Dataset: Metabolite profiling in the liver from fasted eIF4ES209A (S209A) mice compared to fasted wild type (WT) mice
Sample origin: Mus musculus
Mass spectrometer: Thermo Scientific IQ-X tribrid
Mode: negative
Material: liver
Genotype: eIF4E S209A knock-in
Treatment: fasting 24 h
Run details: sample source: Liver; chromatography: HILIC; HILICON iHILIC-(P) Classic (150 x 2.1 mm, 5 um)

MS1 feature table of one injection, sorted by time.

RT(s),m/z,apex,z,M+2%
258,215.067,8.9e3,-,-
259,111.024,4.4e4,-,-
259,129.024,2.6e4,-,-
259,245.078,2.3e4,-,-
259,111.025,2.2e4,-,-
259,191.028,1.7e4,-,-
259,129.023,1.7e4,-,-
259,403.147,1.4e4,-,-
259,191.030,1.2e4,-,-
259,296.100,7.9e3,-,-
261,159.077,4.8e4,-,-
261,110.036,1.5e4,-,-
261,344.117,1.1e4,-,-
261,443.075,8.9e3,-,-
262,124.994,1.1e5,-,-
262,124.996,7.1e4,-,-
262,124.998,2.0e4,-,-
262,728.152,1.6e4,-,-
264,79.957,1.1e5,-,-
264,317.018,8.0e4,-,-
264,514.284,4.6e4,1,-
264,125.991,3.9e4,-,-
264,556.325,2.7e4,1,-
264,409.236,1.3e4,-,-
264,476.108,9.3e3,-,-
264,299.008,9.3e3,-,-
264,497.103,8.9e3,-,-
264,106.053,8.5e3,-,-
266,315.003,6.9e4,1,-
266,336.079,6.1e4,1,-
266,92.025,4.5e4,-,-
266,346.119,4.0e4,1,-
266,272.972,3.9e4,-,-
266,157.013,3.8e4,-,-
266,106.981,3.3e4,-,-
266,411.109,2.7e4,1,-
266,537.108,1.9e4,-,-
266,283.012,1.7e4,-,-
266,204.088,1.6e4,-,-
266,135.037,1.4e4,-,-
